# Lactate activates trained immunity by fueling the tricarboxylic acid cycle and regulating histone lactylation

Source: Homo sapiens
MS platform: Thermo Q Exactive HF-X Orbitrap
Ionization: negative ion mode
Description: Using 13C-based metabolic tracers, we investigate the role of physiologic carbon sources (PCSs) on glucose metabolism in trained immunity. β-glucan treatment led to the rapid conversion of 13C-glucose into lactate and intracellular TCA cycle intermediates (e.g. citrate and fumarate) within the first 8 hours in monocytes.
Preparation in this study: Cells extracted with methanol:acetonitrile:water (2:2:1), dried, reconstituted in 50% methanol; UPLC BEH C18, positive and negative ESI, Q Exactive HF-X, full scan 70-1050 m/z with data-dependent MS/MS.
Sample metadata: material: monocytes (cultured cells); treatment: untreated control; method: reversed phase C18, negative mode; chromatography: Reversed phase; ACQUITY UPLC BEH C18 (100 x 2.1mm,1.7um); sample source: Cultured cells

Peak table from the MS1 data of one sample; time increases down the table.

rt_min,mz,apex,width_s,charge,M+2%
10.86,98.966,1.1e4,3,-,-
10.86,133.015,8.0e3,4,-,-
10.86,85.030,7.1e3,14,-,-
10.86,117.000,4.5e3,5,-,-
10.87,101.934,6.3e3,35,-,-
10.87,114.990,1.1e4,2,-,-
10.87,111.979,5.7e3,5,-,-
10.88,97.012,9.1e3,28,-,-
10.89,151.062,7.1e3,4,-,-
10.90,104.954,1.9e4,9,-,-
10.91,102.957,5.6e4,2,-,-
10.91,111.020,3.8e4,2,-,-
10.91,145.051,1.8e4,1,-,-
10.92,75.009,9.2e4,4,-,-
10.93,115.921,3.3e4,1,-,-
10.93,124.041,2.9e4,24,-,-
10.93,126.031,3.3e4,6,-,-
10.94,111.009,4.8e3,5,-,-
10.94,147.067,4.7e3,10,-,-
10.95,102.957,4.8e4,2,-,-
10.95,115.921,3.3e4,2,-,-
10.95,99.009,9.0e3,23,-,-
10.96,151.062,7.3e3,4,-,-
10.98,102.957,5.1e4,1,-,-
10.98,100.934,4.6e4,3,-,-
10.98,119.035,3.2e4,7,-,-
10.98,87.009,2.2e4,5,-,-
10.98,134.048,1.5e4,8,-,-
10.98,127.040,4.6e3,113,-,-
10.98,112.052,1.5e5,3,-,-
10.98,96.960,7.7e4,6,-,-
10.99,88.041,2.9e4,3,-,-
10.99,135.032,7.0e3,6,-,-
10.99,102.957,5.3e4,3,-,-
10.99,101.025,2.2e4,17,-,-
11.01,111.020,3.8e4,6,-,-
11.01,119.035,3.1e4,5,-,-
11.01,118.051,7.0e3,116,-,-
11.01,111.009,4.9e3,10,-,-
11.02,100.934,3.7e4,3,-,-
11.02,142.051,2.7e4,11,-,-
11.02,129.020,1.7e4,2,-,-
11.02,131.035,1.3e4,52,-,-
11.04,75.009,9.2e4,8,-,-
11.04,102.957,4.7e4,3,-,-
11.04,111.020,3.8e4,1,-,-
11.05,115.921,3.4e4,3,-,-
11.05,88.041,2.9e4,4,-,-
11.05,105.020,1.6e4,1,-,-
11.05,96.960,6.0e4,1,-,-
11.05,87.009,2.4e4,3,-,-
11.05,135.032,5.9e3,3,-,-
11.05,146.966,5.8e3,12,-,-
11.06,111.020,4.0e4,2,-,-
11.06,122.025,3.5e4,3,-,-
11.06,85.030,5.6e3,2,-,-
11.07,115.921,3.2e4,1,-,-
11.09,112.052,1.4e5,9,-,-
11.09,145.051,2.5e4,16,-,-
11.09,129.020,1.8e4,8,-,-
11.09,143.035,7.4e3,6,-,-
11.09,85.030,5.9e3,5,-,-
11.09,157.051,5.5e3,136,-,-
11.09,96.960,6.8e4,3,-,-
11.09,100.934,4.4e4,6,-,-
11.09,105.020,1.4e4,9,-,-
11.10,114.990,5.1e3,2,-,-
11.11,115.921,3.9e4,2,-,-
11.11,147.030,9.5e3,10,-,-
11.13,119.035,3.0e4,2,-,-
11.13,142.051,2.6e4,46,-,-
11.13,111.009,4.4e3,3,-,-
11.15,96.960,6.7e4,10,-,-
11.15,114.990,6.3e3,2,-,-
11.15,122.025,3.2e4,2,-,-
11.16,119.035,2.9e4,3,-,-
11.16,87.009,2.1e4,7,-,-
11.16,141.020,7.0e3,62,-,-
11.17,111.020,4.1e4,15,-,-
11.18,91.004,5.0e3,2,-,-
11.20,119.035,2.7e4,3,-,-
11.20,151.062,8.1e3,3,-,-
11.20,142.997,5.8e3,7,-,-
11.20,102.957,5.3e4,5,-,-
11.20,129.976,2.5e4,7,-,-
11.20,157.012,2.2e4,7,-,-
11.20,108.997,1.8e4,15,-,-
11.20,129.020,1.7e4,3,-,-
11.20,134.048,1.7e4,12,1,-
11.20,84.991,1.1e4,8,-,-
11.20,92.928,6.6e3,8,-,-
11.20,119.947,6.1e3,9,-,-
11.21,88.041,2.9e4,5,-,-
11.21,146.966,7.2e3,8,-,-
11.22,85.030,6.2e3,5,-,-
11.23,114.990,6.0e3,5,-,-
11.23,99.926,4.5e3,15,-,-
11.24,100.934,3.7e4,4,-,-
11.24,119.035,2.8e4,1,-,-
11.24,110.976,1.3e5,4,-,-
11.24,112.984,8.6e3,7,-,-
11.25,143.035,8.7e3,10,-,-
11.25,141.020,7.3e3,25,-,-
11.25,135.032,6.5e3,8,-,-
11.26,112.052,1.4e5,3,-,-
11.26,129.020,1.7e4,4,-,-
11.26,105.020,1.5e4,8,-,-
11.26,151.062,7.4e3,4,-,-
11.26,110.976,1.4e5,1,-,-
11.26,115.921,4.1e4,18,-,-
11.26,91.004,4.6e3,11,-,-
11.28,145.051,2.2e4,13,-,-
11.29,101.934,5.2e3,18,-,-
11.29,96.960,6.9e4,2,-,-
11.31,126.031,3.2e4,6,-,-
11.31,88.041,3.0e4,2,-,-
11.33,110.976,8.2e4,1,-,-
11.33,135.032,6.4e3,5,-,-
11.34,85.030,6.2e3,8,-,-
11.34,134.048,1.7e4,8,-,-
11.34,151.062,7.0e3,4,-,-
11.35,71.014,6.1e3,12,-,-
11.38,75.009,9.9e4,2,-,-
11.38,110.976,8.9e4,6,-,-
11.38,102.957,5.7e4,3,-,-
11.38,122.025,3.9e4,34,-,-
11.38,128.036,3.4e4,13,-,-
11.38,126.031,3.4e4,6,-,-
11.38,124.041,2.8e4,18,-,-
11.38,99.009,9.1e3,12,-,-
11.38,98.025,7.0e3,61,-,-
11.38,85.030,6.4e3,3,-,-
11.38,115.021,4.7e3,37,-,-
11.38,100.934,3.8e4,2,-,-
11.38,151.062,8.3e3,1,-,-
11.39,114.990,9.4e3,3,-,-
11.39,99.009,7.1e3,1,-,-
11.41,96.960,5.4e4,2,-,-
11.42,112.052,1.3e5,1,-,-
11.42,102.957,6.0e4,2,-,-
11.42,99.009,9.1e3,2,-,-
11.42,99.926,5.7e3,35,-,-
11.43,100.934,3.6e4,3,-,-
11.43,88.041,2.8e4,2,-,-
11.44,119.035,3.1e4,4,-,-
11.44,114.990,7.4e3,3,-,-
11.44,136.041,6.2e3,164,-,-
11.45,105.020,1.4e4,8,-,-
11.45,126.031,3.2e4,5,-,-
11.45,113.989,2.4e4,26,-,-
11.45,157.012,2.3e4,54,-,-
11.46,137.025,1.7e4,131,-,-
11.46,147.030,9.8e3,23,-,-
11.46,142.997,6.4e3,31,-,-
11.47,130.088,2.8e4,29,-,-
11.47,114.990,7.4e3,2,-,-
11.48,75.009,9.8e4,6,-,-
11.48,96.960,6.0e4,4,-,-
11.48,111.020,4.0e4,4,-,-
11.48,88.041,3.1e4,4,-,-
11.48,129.976,2.8e4,25,-,-
11.48,134.048,1.8e4,7,-,-
11.48,129.020,1.7e4,13,-,-
11.48,143.035,7.9e3,22,-,-
11.48,151.062,7.6e3,7,-,-
11.48,135.032,6.3e3,5,-,-
11.48,133.051,5.9e3,50,-,-
11.49,99.008,1.7e4,4,-,-
11.49,105.020,1.3e4,2,-,-
11.51,110.976,1.3e5,5,-,-
11.52,131.072,9.7e3,118,-,-
11.52,100.934,4.5e4,4,-,-
11.53,96.960,6.6e4,3,-,-
11.53,127.015,3.8e4,47,-,-
11.53,87.009,2.6e4,28,-,-
11.56,72.993,6.3e3,4,-,-
11.56,96.960,6.5e4,4,-,-
11.56,111.020,3.3e4,1,-,-
11.56,102.020,1.3e4,10,-,-
11.56,135.032,6.4e3,3,-,-
11.56,71.014,6.0e3,11,-,-
11.56,85.030,5.3e3,5,-,-
11.57,91.004,4.8e3,12,-,-
11.58,112.052,1.4e5,2,-,-
11.58,100.934,4.5e4,5,-,-
11.58,111.020,3.9e4,2,-,-
11.58,119.035,3.1e4,8,-,-
11.58,99.009,1.1e4,3,-,-
11.58,135.032,5.4e3,1,-,-
11.59,102.056,5.2e3,12,-,-
11.60,145.051,1.8e4,3,-,-
11.60,85.030,5.1e3,1,-,-
11.60,75.009,9.6e4,9,-,-
11.60,115.921,3.2e4,2,-,-
11.61,112.052,1.3e5,3,-,-
11.61,96.960,6.1e4,1,-,-
11.61,124.041,2.8e4,14,-,-
11.61,116.036,2.7e4,23,-,-
11.61,105.020,1.4e4,3,-,-
11.62,145.051,1.9e4,2,-,-
11.62,114.990,7.4e3,6,-,-
11.62,99.008,1.7e4,3,-,-
11.62,135.032,5.6e3,4,-,-
11.62,100.934,3.6e4,2,-,-
11.64,84.991,1.2e4,52,-,-
11.64,151.062,8.3e3,4,-,-
11.64,99.009,8.2e3,2,-,-
11.64,85.030,5.4e3,3,-,-
11.65,134.048,1.7e4,12,-,-
11.65,101.934,5.6e3,86,-,-
11.65,116.072,2.6e4,38,-,-
11.65,114.990,6.9e3,1,-,-
11.65,141.020,5.9e3,4,-,-
11.66,135.032,5.5e3,5,-,-
11.67,96.960,6.3e4,3,-,-
11.67,111.009,4.8e3,8,-,-
11.67,100.934,3.3e4,2,-,-
11.67,140.036,8.6e3,244,-,-
11.67,85.030,5.3e3,2,-,-
11.69,102.957,6.6e4,24,-,-
11.69,96.960,6.5e4,3,-,-
11.69,127.015,3.3e4,2,-,-
11.69,119.035,2.8e4,3,-,-
11.69,114.990,8.3e3,5,-,-
11.69,151.062,6.7e3,2,-,-
11.70,115.921,3.2e4,5,-,-
11.70,101.025,2.3e4,32,-,-
11.70,105.020,1.4e4,2,-,-
11.70,138.020,1.1e4,147,-,-
11.70,143.035,7.3e3,3,-,-
11.71,71.014,6.3e3,17,-,-
11.71,85.030,5.4e3,2,-,-
11.72,111.020,4.1e4,4,-,-
11.72,127.015,3.3e4,7,-,-
11.72,129.976,2.9e4,15,-,-
11.72,104.954,2.2e4,16,-,-
11.72,129.020,1.7e4,19,-,-
11.72,151.062,8.1e3,4,-,-
11.73,119.035,2.7e4,2,-,-
11.73,147.030,1.0e4,21,-,-
11.74,146.966,9.5e3,55,-,-
11.74,153.004,9.5e3,57,-,-
11.75,141.020,7.4e3,55,-,-
11.76,99.009,8.7e3,6,-,-
11.77,115.921,3.5e4,5,-,-
11.77,151.062,7.8e3,2,-,-
11.77,115.004,4.7e3,6,-,-
11.77,100.934,4.0e4,5,-,-
11.77,119.035,3.0e4,2,-,-
11.77,145.051,2.1e4,16,-,-
11.77,134.048,1.9e4,29,-,-
11.77,91.004,5.3e3,4,-,-
11.78,111.020,3.7e4,7,-,-
11.78,72.993,7.0e3,28,-,-
11.78,117.056,8.4e3,118,-,-
11.78,85.030,5.8e3,7,-,-
11.79,119.035,2.7e4,2,-,-
11.79,143.035,8.2e3,6,-,-
11.79,135.032,7.2e3,4,-,-
11.80,114.990,6.8e3,4,-,-
11.81,96.960,7.0e4,6,-,-
11.81,115.921,3.4e4,2,-,-
11.81,151.062,7.0e3,3,-,-
11.82,119.035,3.0e4,2,-,-
11.83,115.921,3.1e4,4,-,-
11.83,87.009,2.2e4,16,-,-
11.83,121.030,2.9e4,33,-,-
11.83,118.041,9.3e3,105,-,-
11.83,137.036,8.7e3,184,-,-
11.85,135.032,5.2e3,2,-,-
11.86,85.030,4.9e3,2,-,-
11.86,105.020,1.5e4,6,-,-
11.86,119.947,7.4e3,56,-,-
11.87,110.976,9.5e4,7,-,-
11.87,96.960,6.6e4,2,-,-
11.87,111.020,3.7e4,3,-,-
11.87,101.025,2.3e4,45,-,-
11.87,151.062,6.9e3,2,-,-
11.87,114.990,7.7e3,2,-,-
11.88,99.009,8.0e3,1,1,-
11.89,151.062,8.0e3,2,-,-
11.89,135.032,5.0e3,3,-,-
11.89,143.035,7.3e3,5,-,-
11.90,99.009,8.1e3,2,1,-
11.91,96.960,6.6e4,3,-,-
11.91,88.041,3.1e4,22,-,-
11.91,108.997,2.3e4,45,-,-
11.91,85.030,5.2e3,2,-,-
11.91,105.020,1.4e4,5,-,-
11.91,114.990,6.4e3,3,-,-
11.92,115.921,3.3e4,2,-,-
11.93,111.020,4.0e4,2,-,-
11.93,119.035,3.0e4,4,-,-
11.94,151.062,7.0e3,3,-,-
11.94,112.052,1.3e5,4,-,-
11.95,119.035,2.8e4,1,-,-
11.95,99.009,8.0e3,4,-,-
11.95,114.990,7.4e3,2,-,-
11.95,135.032,5.9e3,5,-,-
11.95,110.976,9.2e4,6,1,-
11.95,145.051,1.8e4,3,-,-
11.95,91.004,4.8e3,5,-,-
11.95,136.910,4.6e3,56,-,-
11.96,96.960,6.5e4,4,-,-
11.96,124.041,3.1e4,32,-,-
11.96,105.020,1.4e4,6,-,-
11.97,111.020,3.8e4,3,-,-
11.97,87.009,2.3e4,6,-,-
11.97,119.035,2.9e4,3,-,-
11.98,130.088,2.7e4,10,-,-
11.98,114.990,6.1e3,1,-,-
11.98,85.030,4.8e3,5,-,-
11.99,145.051,2.1e4,4,-,-
11.99,136.992,7.2e3,109,-,-
12.00,102.957,4.4e4,3,-,-
12.00,96.960,6.8e4,4,-,-
12.00,108.997,2.3e4,11,-,-
12.02,144.965,1.7e4,169,-,-
12.03,71.014,6.1e3,41,-,-
12.03,112.052,1.3e5,1,-,-
12.03,151.062,6.8e3,4,-,-
12.03,135.032,6.4e3,6,-,-
12.04,126.031,3.5e4,2,-,-
12.04,128.036,3.3e4,4,-,-
12.04,116.036,2.6e4,13,-,-
12.04,159.067,4.5e3,40,-,-
12.05,102.957,4.0e4,4,-,-
12.06,110.976,9.8e4,6,-,-
12.06,111.020,3.8e4,7,-,-
12.06,126.031,3.5e4,5,-,-
12.06,145.051,2.2e4,8,-,-
12.06,147.030,9.8e3,24,-,-
12.06,143.035,7.9e3,17,-,-
12.06,91.004,4.7e3,9,-,-
12.07,112.052,1.4e5,5,-,-
12.07,96.960,6.9e4,4,-,-
12.07,127.015,3.4e4,16,-,-
12.07,119.035,3.0e4,2,-,-
12.07,142.051,2.5e4,15,-,-
12.07,117.020,2.1e4,42,1,6
12.07,151.062,6.6e3,2,-,-
12.07,114.990,6.4e3,2,-,-
12.07,85.030,6.4e3,4,-,-
12.08,75.009,9.3e4,9,-,-
12.08,100.934,4.5e4,10,-,-
12.08,88.041,2.9e4,16,-,-
12.08,129.020,1.8e4,15,1,-
12.08,145.087,7.5e3,117,-,-
12.10,119.035,3.0e4,4,-,-
12.10,114.990,5.8e3,1,-,-
12.11,127.015,3.0e4,2,-,-
12.12,96.960,7.0e4,2,-,-
12.12,102.957,3.9e4,8,-,-
12.12,114.990,6.2e3,2,-,-
12.14,105.020,1.3e4,2,-,-
12.15,91.004,4.9e3,3,-,-
12.15,114.990,7.3e3,1,-,-
12.16,119.035,2.8e4,2,-,-
12.16,151.062,7.0e3,4,-,-
12.16,85.030,5.7e3,3,-,-
12.16,135.032,5.7e3,5,-,-
12.16,157.051,5.3e3,68,-,-
12.17,145.051,2.0e4,2,-,-
12.18,119.035,2.8e4,5,-,-
12.18,114.990,6.0e3,2,-,-
12.20,108.997,2.0e4,4,-,-
12.20,127.015,3.1e4,18,-,-
12.20,87.009,2.3e4,13,-,-
12.20,105.020,1.5e4,4,-,-
12.20,143.035,7.5e3,3,-,-
12.20,110.976,1.0e5,4,-,-
12.20,96.960,7.7e4,4,-,-
12.20,115.921,3.7e4,4,-,-
12.21,91.004,4.4e3,8,-,-
12.22,135.032,5.9e3,10,-,-
12.22,114.990,5.1e3,4,-,-
12.23,110.976,1.1e5,1,-,-
12.23,85.030,6.0e3,7,-,-
12.23,112.052,1.4e5,5,-,-
12.23,96.960,7.5e4,2,-,-
12.23,100.934,4.5e4,2,-,-
12.23,102.957,2.7e4,2,-,-
12.23,159.103,4.6e3,62,-,-
12.25,119.035,3.0e4,6,-,-
12.25,105.020,1.7e4,2,-,-
12.25,110.976,1.3e5,2,-,-
12.25,115.921,4.1e4,6,-,-
12.25,111.020,3.7e4,7,-,-
12.25,128.036,3.7e4,8,-,-
12.25,129.020,1.7e4,7,1,-
12.26,115.004,5.6e3,34,-,-
12.26,112.972,5.6e3,7,-,-
12.26,99.009,8.2e3,9,-,-
12.28,102.957,2.9e4,3,-,-
12.28,116.929,8.6e3,61,-,-
12.28,151.062,7.4e3,3,-,-
12.28,151.052,4.5e3,171,-,-
12.29,112.052,1.3e5,1,-,-
12.29,96.960,8.2e4,3,-,-
12.29,122.025,3.4e4,4,-,-
